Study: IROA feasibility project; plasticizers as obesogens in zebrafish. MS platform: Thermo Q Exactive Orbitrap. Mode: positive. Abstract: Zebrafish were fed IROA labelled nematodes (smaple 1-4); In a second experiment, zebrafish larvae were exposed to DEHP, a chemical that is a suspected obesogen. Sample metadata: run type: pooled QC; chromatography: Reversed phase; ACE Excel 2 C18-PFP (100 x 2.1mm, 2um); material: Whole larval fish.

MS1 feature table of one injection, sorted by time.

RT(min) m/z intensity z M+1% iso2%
8.43 347.039 3.5e4 - - -
8.43 273.167 1.5e5 1 16 -
8.43 168.109 1.0e5 2 29 -
8.43 289.117 4.3e4 - - -
8.44 193.973 3.4e4 - - -
8.44 102.061 6.9e4 - - -
8.44 123.049 5.3e4 - - -
8.45 459.255 3.8e4 - - -
8.46 83.517 6.8e4 - - -
8.47 133.064 1.1e5 - - -
8.47 145.122 9.6e4 - - -
8.47 207.158 8.9e4 1 13 -
8.47 229.141 8.5e4 - - -
8.47 142.070 3.5e4 - - -
8.47 102.062 6.0e4 - - -
8.47 90.507 5.9e4 - - -
8.47 307.110 5.2e4 1 19 -
8.47 81.014 3.6e4 - - -
8.47 91.528 3.6e4 - - -
8.48 73.532 6.7e4 - - -
8.48 357.235 4.3e4 2 46 -
8.49 218.119 3.3e4 - - -
8.50 459.255 1.3e5 1 25 -
8.50 121.019 5.1e4 - - -
8.50 108.517 3.8e4 - - -
8.51 141.532 1.3e5 - - -
8.51 385.219 1.1e5 1 29 -
8.51 276.951 5.9e4 - - -
8.51 128.028 4.3e4 - - -
8.51 489.170 2.4e5 1 19 -
8.51 285.521 2.2e5 2 23 -
8.51 130.024 2.0e5 - - -
8.51 126.505 1.9e5 - - -
8.51 190.002 1.7e5 - - -
8.51 197.509 1.7e5 2 30 -
8.51 125.023 1.6e5 - - -
8.51 108.494 7.9e4 - - -
8.51 114.019 6.7e4 - - -
8.51 279.154 5.5e4 - - -
8.51 130.016 4.2e4 - - -
8.51 233.992 3.7e4 - - -
8.51 388.587 3.7e4 - - -
8.51 84.081 3.5e4 - - -
8.51 131.023 3.3e4 - - -
8.52 305.029 3.0e5 1 12 -
8.52 153.018 2.8e5 2 14 -
8.52 505.132 2.7e5 1 23 -
8.52 74.060 2.5e5 - - -
8.52 257.008 2.1e5 1 9 -
8.52 405.081 2.1e5 1 18 -
8.52 228.990 1.5e5 - - -
8.52 135.042 1.5e5 - - -
8.52 738.220 1.4e5 1 34 -
8.52 117.500 1.4e5 - - -
8.52 272.053 1.2e5 - - -
8.52 318.049 1.1e5 1 9 -
8.52 140.009 1.1e5 - - -
8.52 254.045 1.0e5 - - -
8.52 136.531 9.9e4 - - -
8.52 129.509 9.3e4 - - -
8.52 231.028 9.0e4 - - -
8.52 278.060 8.9e4 - - -
8.52 511.152 8.8e4 1 23 -
8.52 70.028 7.9e4 - - -
8.52 313.551 7.7e4 - - -
8.52 157.061 7.0e4 - - -
8.52 201.050 6.8e4 - - -
8.52 527.113 5.7e4 - - -
8.52 329.041 5.6e4 - - -
8.52 135.510 5.6e4 - - -
8.52 354.095 5.1e4 - - -
8.52 189.019 4.8e4 - - -
8.52 104.523 4.5e4 - - -
8.52 156.026 4.1e4 - - -
8.52 147.519 3.9e4 - - -
8.52 341.582 3.8e4 - - -
8.52 148.039 3.6e4 - - -
8.52 621.675 3.5e4 - - -
8.52 241.030 3.4e4 - - -
8.52 313.070 3.3e5 1 14 -
8.52 158.526 1.8e5 - - -
8.52 170.034 1.3e5 - - -
8.52 107.013 1.1e5 - - -
8.52 90.507 5.7e4 - - -
8.52 108.536 5.1e4 - - -
8.52 217.997 4.7e4 - - -
8.52 221.999 4.4e4 - - -
8.52 298.035 3.7e4 - - -
8.52 98.097 3.5e4 - - -
8.52 191.497 3.2e4 - - -
8.52 331.079 5.3e4 - - -
8.52 125.096 4.8e4 - - -
8.52 106.539 3.6e4 - - -
8.52 128.107 3.5e4 - - -
8.53 143.106 5.7e4 - - -
8.53 113.528 4.3e4 - - -
8.53 102.008 5.6e4 - - -
8.53 340.031 4.1e4 - - -
8.54 79.520 4.4e4 - - -
8.54 83.517 6.7e4 - - -
8.54 90.507 6.0e4 - - -
8.55 363.237 4.9e4 1 25 -
8.55 379.247 3.6e4 - - -
8.56 102.060 6.2e4 - - -
8.56 90.507 5.8e4 - - -
8.56 131.533 3.7e4 - - -
8.56 70.514 5.1e4 - - -
8.57 111.080 4.4e4 - - -
8.57 139.075 3.4e4 - - -
8.57 107.033 3.2e4 - - -
8.57 89.507 2.0e5 - - -
8.57 148.052 1.5e5 - - -
8.57 277.067 5.1e4 - - -
8.57 256.164 4.3e4 - - -
8.57 129.091 3.4e4 - - -
8.58 157.085 2.2e5 1 12 -
8.58 175.096 1.1e5 1 10 -
8.58 83.536 8.5e4 - - -
8.58 136.544 6.9e4 - - -
8.59 73.532 6.8e4 - - -
8.59 83.037 5.6e4 - - -
8.60 91.524 1.3e5 - - -
8.60 299.092 3.4e4 - - -
8.61 218.984 4.8e4 - - -
8.61 82.019 3.7e4 - - -
8.61 90.548 9.6e4 - - -
8.61 83.517 6.8e4 - - -
8.61 177.957 3.3e4 - - -
8.62 82.022 1.9e5 - - -
8.62 83.037 6.6e4 - - -
8.62 102.006 8.2e4 - - -
8.62 82.019 3.9e4 - - -
8.64 77.999 4.1e4 - - -
8.64 267.156 4.6e4 - - -
8.65 363.237 7.1e4 1 27 -
8.65 73.532 7.1e4 - - -
8.65 168.109 3.8e4 2 29 -
8.65 114.497 3.5e4 - - -
8.66 77.999 4.6e4 - - -
8.66 102.062 6.9e4 - - -
8.66 144.031 4.9e4 - - -
8.66 132.523 3.9e4 - - -
8.67 167.055 3.3e5 - - -
8.67 190.071 2.4e5 - - -
8.67 271.115 4.9e4 - - -
8.67 177.040 4.8e4 - - -
8.67 150.044 3.6e4 - - -
8.68 102.007 7.9e4 - - -
8.68 83.517 7.5e4 - - -
8.69 90.506 7.5e4 - - -
8.70 83.517 6.5e4 - - -
8.71 82.022 1.7e5 - - -
8.71 146.096 3.6e4 - - -
8.72 189.065 1.9e5 - - -
8.72 91.505 3.3e4 - - -
8.72 139.052 8.9e4 - - -
8.72 221.609 5.7e4 2 28 -
8.73 363.237 1.8e5 1 19 -
8.73 181.099 1.0e5 2 26 -
8.73 201.096 5.2e4 - - -
8.74 83.037 6.6e4 - - -
8.74 212.118 5.2e4 - - -
8.74 245.137 3.6e4 - - -
8.75 82.022 1.7e5 - - -
8.76 83.517 7.0e4 - - -
8.76 77.999 5.7e4 - - -
8.76 89.507 2.1e5 - - -
8.76 155.070 6.0e4 - - -
8.76 147.044 5.0e4 - - -
8.77 459.255 3.4e4 - - -
8.77 91.524 1.3e5 - - -
8.77 83.517 7.4e4 - - -
8.77 73.532 7.3e4 - - -
8.77 70.514 5.2e4 - - -
8.78 110.522 1.4e5 - - -
8.78 103.050 5.4e4 - - -
8.78 145.122 3.9e4 - - -
8.78 153.091 3.3e4 - - -
8.79 142.070 2.3e5 - - -
8.79 142.123 8.1e4 - - -
8.79 130.086 5.3e4 - - -
8.79 89.060 3.2e5 1 6 -
8.79 194.175 1.7e5 1 11 -
8.79 113.036 8.0e4 - - -
8.79 101.096 7.1e4 - - -
8.79 108.536 5.9e4 - - -
8.79 156.049 4.5e4 - - -
8.79 131.064 4.0e4 - - -
8.79 130.562 2.5e5 - - -
8.79 109.022 1.0e5 - - -
8.79 140.055 6.3e4 - - -
8.79 193.083 3.4e4 - - -
8.80 121.557 1.3e5 - - -
8.80 201.089 8.7e4 1 10 -
8.80 111.522 7.4e4 - - -
8.80 83.517 7.2e4 - - -
8.80 123.040 6.8e4 - - -
8.80 247.085 5.4e4 - - -
8.80 142.572 3.7e4 - - -
8.80 89.507 1.9e5 - - -
8.80 331.108 1.2e5 1 17 -
8.80 130.522 5.7e4 - - -
8.80 119.054 3.5e4 - - -
8.81 309.125 5.4e4 - - -
8.81 281.149 2.2e5 1 17 -
8.81 281.030 5.2e4 - - -
8.82 217.133 7.3e4 1 15 -
8.84 89.507 2.0e5 - - -
8.84 82.022 2.0e5 - - -
8.84 102.006 9.8e4 - - -
8.85 77.999 4.7e4 - - -
8.85 102.063 4.6e4 - - -
8.85 91.528 4.2e4 - - -
8.86 90.504 9.7e4 - - -
8.86 175.133 4.0e4 - - -
8.86 93.024 3.6e4 - - -
8.86 197.115 6.5e4 1 16 -
8.87 90.548 9.8e4 - - -
8.87 82.019 3.8e4 - - -
8.88 83.536 7.5e4 - - -
8.89 89.507 1.8e5 - - -
8.89 103.532 3.4e4 - - -
8.90 245.137 1.0e5 1 16 -
8.90 171.564 3.6e4 - - -
8.91 73.532 7.6e4 - - -
8.91 90.507 7.0e4 - - -
8.92 82.022 1.8e5 - - -
8.92 98.014 9.1e4 - - -
8.92 179.063 8.9e4 - - -
8.92 83.517 7.0e4 - - -
8.94 234.133 5.3e4 - - -
8.94 217.107 1.8e5 - - -
8.94 271.114 6.2e4 1 17 -
8.94 233.028 5.6e4 - - -
8.94 345.227 3.7e4 - - -
8.95 167.085 7.6e4 1 14 -
8.95 102.062 7.2e4 - - -
8.95 83.517 6.9e4 - - -
8.95 73.532 6.8e4 - - -
8.95 363.237 4.8e4 1 12 -
8.95 89.507 2.0e5 - - -
8.95 111.117 4.2e4 - - -
8.95 253.177 1.7e5 1 12 -
8.95 177.164 5.5e4 - - -
8.95 195.174 5.3e4 - - -
8.95 213.185 4.7e4 - - -
8.96 331.208 1.2e5 1 17 -
8.96 102.006 9.4e4 - - -
8.96 73.532 6.9e4 - - -
8.96 326.253 4.2e4 - - -
8.96 309.226 1.5e5 1 20 -
8.97 365.119 8.1e4 1 22 -
8.98 90.549 9.9e4 - - -
8.98 285.130 3.3e4 - - -
8.99 129.127 1.3e5 1 12 -
8.99 96.526 4.9e4 - - -
9.00 83.517 8.4e4 - - -
9.00 82.019 3.7e4 - - -
9.01 102.063 6.7e4 - - -
9.01 99.014 7.6e4 - - -
9.02 113.017 5.2e4 - - -
9.02 201.096 3.7e4 - - -
9.02 82.022 1.9e5 - - -
9.02 363.236 6.5e4 1 21 -
9.02 345.227 1.0e5 1 22 -
9.02 221.609 8.9e4 2 22 -
9.02 83.037 5.8e4 - - -
9.03 83.536 6.5e4 - - -
9.04 224.185 1.2e5 1 12 -
9.04 207.158 2.7e5 1 12 -
9.04 229.141 1.5e5 1 11 -
9.04 109.022 1.0e5 - - -
9.04 83.517 6.7e4 - - -
9.05 153.054 1.5e5 - - -
9.06 156.042 2.9e5 - - -
9.06 89.507 1.9e5 - - -
9.07 380.264 5.6e4 1 19 -
9.08 73.029 1.2e5 1 11 -
9.08 150.022 9.1e4 2 13 -
9.08 138.514 4.1e4 - - -
9.09 262.989 4.4e4 - - -
9.09 89.507 2.1e5 - - -
9.09 177.127 5.2e4 1 19 -
9.10 102.006 8.9e4 - - -
9.11 363.236 4.7e4 - - -
9.12 130.509 4.9e4 - - -
9.12 90.507 6.2e4 - - -
9.16 82.019 4.1e4 - - -
9.16 83.517 6.7e4 - - -
9.17 89.507 1.8e5 - - -
9.18 269.135 7.0e4 1 15 -
9.20 177.127 1.9e5 1 14 -
9.20 277.054 1.4e5 1 12 -
9.20 73.532 7.7e4 - - -
9.20 83.037 5.9e4 - - -
9.21 199.130 9.6e4 1 6 -
9.21 177.148 8.5e4 - - -
9.23 209.116 3.3e4 - - -
9.23 277.141 7.3e4 1 19 -
9.23 219.137 7.0e4 1 18 -
9.23 175.573 3.9e4 - - -
9.23 143.551 1.7e5 - - -
9.23 143.106 6.3e4 - - -
9.23 251.184 5.6e4 - - -
9.23 268.085 4.8e4 - - -
9.23 153.091 4.0e4 - - -
9.23 134.546 3.8e4 - - -
9.23 211.094 3.7e4 - - -
9.24 125.096 1.7e5 1 9 -
9.24 102.007 9.1e4 - - -
9.24 83.517 7.0e4 - - -
9.24 268.211 4.5e4 - - -
9.25 82.022 1.9e5 - - -
9.26 90.503 9.0e4 - - -
9.26 97.534 5.3e4 - - -
9.27 83.517 7.0e4 - - -
9.27 83.037 6.4e4 - - -
9.27 89.507 1.9e5 - - -
9.28 73.532 7.1e4 - - -
9.28 102.060 9.4e4 - - -
9.29 99.014 7.6e4 - - -
9.29 109.101 4.8e4 - - -
9.30 83.517 7.2e4 - - -
9.30 77.999 4.4e4 - - -
9.30 441.244 3.2e4 - - -
9.31 103.031 1.2e5 - - -
9.31 90.504 8.9e4 - - -
9.31 73.532 7.4e4 - - -
9.33 82.019 3.9e4 - - -
9.34 73.532 6.3e4 - - -
9.34 255.943 4.8e4 - - -
9.34 155.046 3.8e4 - - -
9.35 205.059 6.5e4 - - -
9.36 82.022 1.7e5 - - -
9.36 112.520 3.4e4 - - -
9.37 222.170 1.0e5 1 13 -
9.37 229.084 4.1e4 - - -
9.37 241.068 3.9e4 - - -
9.37 236.185 3.0e5 1 13 -
9.37 73.065 2.4e5 1 5 -
9.37 144.559 1.2e5 - - -
9.37 159.065 4.0e4 - - -
9.37 82.022 2.0e5 - - -
9.37 156.067 1.0e5 2 22 -
9.37 135.554 5.3e4 - - -
9.37 70.514 5.0e4 - - -
9.38 83.517 7.6e4 - - -
9.38 108.536 3.5e4 - - -
9.38 185.023 1.7e5 - - -
9.38 201.112 9.8e4 1 12 -
9.39 90.550 6.6e4 - - -
9.39 256.168 5.5e4 1 25 -
9.39 83.536 7.5e4 - - -
9.39 77.999 4.3e4 - - -
9.40 186.019 7.5e4 - - -
9.41 102.008 8.7e4 - - -
9.41 90.505 8.5e4 - - -
9.42 251.162 2.2e5 1 15 -
9.42 211.169 8.0e4 1 6 -
9.42 83.517 7.2e4 - - -
9.43 70.514 4.2e4 - - -
9.43 79.520 3.4e4 - - -
9.44 89.507 1.8e5 - - -
9.44 73.532 6.6e4 - - -
9.45 148.060 3.5e4 - - -
9.45 79.520 3.3e4 - - -
9.45 89.507 1.9e5 - - -
9.45 73.532 5.8e4 - - -
9.47 155.059 4.0e4 - - -
9.48 139.018 1.5e5 1 7 -
9.48 90.548 9.3e4 - - -
9.48 384.295 8.7e4 1 24 -
9.48 83.536 6.5e4 - - -
9.48 389.251 6.3e4 1 23 -
9.48 367.269 5.6e4 1 32 -
9.48 345.226 9.8e4 1 23 -
9.49 242.117 4.0e4 1 15 -
9.49 212.604 3.4e4 - - -
9.49 90.506 8.3e4 - - -
9.49 184.115 8.0e4 - - -
9.49 82.022 2.0e5 - - -
9.49 90.503 8.9e4 - - -
9.49 99.014 7.1e4 - - -
9.50 239.125 6.2e4 - - -
9.50 73.532 6.9e4 - - -
9.50 441.244 3.4e4 - - -
9.52 89.507 1.9e5 - - -
9.52 141.091 6.5e4 - - -
9.52 327.216 6.0e4 1 21 -
9.53 102.062 8.8e4 - - -
9.53 83.517 7.9e4 - - -
9.53 70.514 3.4e4 - - -
9.55 73.532 7.8e4 - - -
9.55 214.122 4.8e4 - - -
9.55 83.517 7.1e4 - - -
9.55 70.514 4.0e4 - - -
9.56 102.509 3.9e4 - - -
9.56 81.014 3.5e4 - - -
9.58 109.022 9.9e4 - - -
9.58 90.548 8.2e4 - - -
